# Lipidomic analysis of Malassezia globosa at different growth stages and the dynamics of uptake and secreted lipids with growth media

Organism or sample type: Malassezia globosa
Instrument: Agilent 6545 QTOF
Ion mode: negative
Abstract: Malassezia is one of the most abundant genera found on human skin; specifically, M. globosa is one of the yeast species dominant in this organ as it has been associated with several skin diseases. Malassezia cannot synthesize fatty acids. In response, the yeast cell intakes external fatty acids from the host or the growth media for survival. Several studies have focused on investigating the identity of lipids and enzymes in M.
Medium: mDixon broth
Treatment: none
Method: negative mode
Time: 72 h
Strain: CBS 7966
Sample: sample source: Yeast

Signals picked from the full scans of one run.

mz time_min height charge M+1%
167.038 19.23 1.3e3 - -
1552.356 19.23 1.0e3 1 111
102.005 19.23 9.3e2 - -
166.041 19.23 1.9e3 - -
1536.362 19.23 1.9e3 - -
297.048 19.23 1.8e3 - -
1488.357 19.23 1.4e3 - -
1450.358 19.23 1.1e3 1 86
1486.354 19.23 1.0e3 - -
1565.370 19.23 1.0e3 1 122
1499.362 19.24 1.7e3 - -
1469.366 19.24 1.5e3 - -
955.971 19.24 1.5e3 - -
225.026 19.24 1.2e3 - -
1459.204 19.24 1.0e3 - -
1472.367 19.24 2.0e3 1 79
532.320 19.25 1.3e3 - -
872.677 19.25 1.0e3 2 60
1490.354 19.25 1.0e3 1 45
1544.360 19.26 9.2e2 - -
558.332 19.26 1.1e3 - -
1189.253 19.27 1.1e3 1 83
937.113 19.28 1.3e3 - -
104.997 19.29 1.8e3 - -
1176.783 19.30 1.1e3 - -
1427.124 19.30 9.4e2 1 99
1431.119 19.30 1.2e3 1 52
1101.200 19.31 1.7e3 - -
1564.122 19.31 1.2e3 - -
935.113 19.32 1.7e3 1 85
875.146 19.32 1.1e3 - -
105.017 19.32 1.0e3 - -
1187.255 19.32 9.2e2 1 101
1499.159 19.33 2.3e3 - -
1428.121 19.33 1.2e3 - -
248.025 19.33 9.7e2 - -
501.307 19.33 9.2e2 - -
1430.119 19.33 9.2e2 - -
1562.124 19.34 2.0e3 - -
416.326 19.35 1.4e3 - -
1505.155 19.35 1.2e3 1 61
877.145 19.35 1.1e3 1 73
1025.162 19.35 1.3e3 1 92
503.321 19.36 1.0e3 - -
1287.309 19.36 2.3e3 1 76
1284.311 19.36 1.0e3 - -
1285.309 19.37 2.3e3 - -
204.018 19.38 2.2e3 - -
532.320 19.38 1.3e3 - -
206.014 19.39 1.2e3 - -
1177.180 19.39 2.1e3 1 74
996.081 19.39 2.0e3 - -
218.928 19.39 1.9e3 - -
1175.179 19.39 1.8e3 - -
312.172 19.39 1.1e3 - -
216.016 19.39 9.3e2 - -
1314.212 19.40 1.1e3 - -
1085.130 19.40 2.2e3 1 108
1247.219 19.41 2.3e3 1 116
997.079 19.41 2.1e3 1 67
1250.219 19.41 2.0e3 1 75
1311.214 19.41 1.8e3 1 84
1310.213 19.41 1.3e3 - -
1176.181 19.41 2.0e3 - -
1087.130 19.42 2.0e3 1 75
139.007 19.42 1.9e3 - -
189.022 19.42 9.3e2 - -
490.311 19.43 1.1e3 - -
154.984 19.43 1.0e3 - -
501.307 19.43 9.5e2 - -
1504.157 19.44 1.8e3 - -
163.003 19.44 1.4e3 - -
175.003 19.45 2.0e3 - -
559.329 19.46 1.3e3 - -
235.023 19.46 1.1e3 - -
478.322 19.48 9.4e2 - -
487.352 19.48 1.8e3 - -
1420.292 19.48 1.0e3 1 114
201.022 19.48 1.0e3 - -
175.021 19.49 9.4e2 - -
148.008 19.50 1.0e3 - -
1419.292 19.50 1.0e3 - -
175.874 19.50 1.3e3 - -
472.315 19.50 1.2e3 - -
490.317 19.50 1.1e3 - -
532.320 19.50 1.0e3 - -
811.576 19.50 9.8e2 1 72
429.304 19.51 1.5e3 - -
712.580 19.51 1.2e3 - -
234.026 19.51 9.6e2 - -
782.568 19.52 1.7e3 - -
503.322 19.52 1.0e3 - -
128.998 19.53 1.3e3 - -
102.005 19.54 1.5e3 - -
1222.134 19.54 1.1e3 1 57
1164.165 19.54 1.1e3 1 48
132.014 19.55 1.4e3 - -
381.234 19.55 1.1e3 - -
104.001 19.56 9.5e2 - -
219.028 19.57 9.8e2 - -
462.314 19.58 1.3e3 - -
175.021 19.59 1.1e3 - -
557.370 19.59 9.8e2 - -
247.062 19.59 9.5e2 - -
1563.122 19.59 1.4e3 - -
335.013 19.59 1.2e3 - -
1438.342 19.60 1.6e3 1 99
1427.345 19.60 1.3e3 1 52
1422.347 19.60 1.3e3 - -
1493.352 19.60 1.2e3 - -
1560.135 19.60 1.1e3 - -
207.011 19.60 1.1e3 - -
1097.202 19.60 1.8e3 - -
1465.351 19.60 1.7e3 - -
1467.347 19.60 1.1e3 1 84
1476.355 19.60 1.0e3 - -
1434.348 19.60 9.6e2 - -
1423.344 19.61 2.0e3 1 100
461.330 19.61 1.4e3 - -
1463.346 19.61 1.3e3 1 78
1521.353 19.61 1.1e3 1 95
935.114 19.61 9.7e2 - -
875.148 19.61 9.2e2 - -
1494.352 19.61 1.7e3 1 87
1435.344 19.61 1.6e3 1 122
1476.366 19.61 1.0e3 - -
1396.344 19.61 9.7e2 1 104
1466.348 19.62 1.5e3 - -
1440.343 19.62 1.3e3 1 88
142.925 19.63 1.1e3 - -
876.147 19.63 1.0e3 - -
174.007 19.63 2.1e3 - -
453.294 19.65 9.2e2 - -
1281.101 19.65 1.8e3 - -
1369.152 19.65 1.1e3 1 81
160.009 19.65 1.0e3 - -
461.118 19.66 1.2e3 - -
1099.203 19.66 1.3e3 1 102
157.010 19.68 1.1e3 - -
1098.204 19.68 1.4e3 - -
162.007 19.68 9.8e2 - -
371.068 19.68 9.5e2 - -
297.048 19.70 1.8e3 - -
265.149 19.70 1.6e3 - -
1305.298 19.70 1.3e3 - -
1418.295 19.70 1.1e3 - -
186.007 19.70 2.1e3 - -
453.289 19.70 9.5e2 - -
457.299 19.71 1.4e3 - -
128.999 19.71 1.2e3 - -
1306.298 19.71 1.6e3 1 120
200.060 19.71 9.4e2 - -
145.049 19.72 1.1e3 - -
297.154 19.72 1.0e3 - -
1282.100 19.73 1.2e3 1 67
275.057 19.73 9.1e2 - -
232.013 19.73 2.0e3 - -
543.318 19.73 1.2e3 1 50
204.001 19.73 1.0e3 - -
474.315 19.73 9.2e2 - -
204.997 19.74 2.0e3 - -
291.052 19.74 1.1e3 - -
128.002 19.74 1.1e3 - -
104.021 19.75 9.9e2 - -
105.017 19.75 1.3e3 - -
447.314 19.75 1.1e3 - -
429.268 19.76 1.0e3 - -
218.929 19.76 1.6e3 - -
542.321 19.76 9.6e2 - -
233.009 19.77 1.8e3 - -
234.024 19.77 9.7e2 - -
501.307 19.77 9.6e2 - -
104.001 19.80 9.5e2 - -
162.007 19.81 1.1e3 - -
490.315 19.81 9.7e2 - -
312.173 19.84 9.7e2 - -
139.007 19.84 1.7e3 - -
713.622 19.84 1.1e3 - -
413.311 19.84 9.2e2 - -
763.685 19.85 1.0e3 1 72
149.006 19.85 9.2e2 - -
205.052 19.88 1.0e3 - -
173.008 19.88 9.5e2 - -
201.022 19.90 9.5e2 - -
315.077 19.91 1.8e3 - -
909.188 19.91 1.4e3 2 81
908.189 19.92 1.5e3 - -
335.014 19.92 1.2e3 - -
297.048 19.92 2.0e3 - -
1543.388 19.93 1.7e3 1 132
224.029 19.93 1.6e3 - -
1568.385 19.93 9.9e2 - -
1569.385 19.94 2.0e3 1 124
1610.381 19.94 1.9e3 - -
908.690 19.94 1.4e3 - -
225.026 19.94 1.2e3 - -
1656.384 19.94 1.1e3 1 114
1586.383 19.94 1.3e3 1 62
1627.376 19.94 1.0e3 1 69
1643.386 19.95 1.1e3 - -
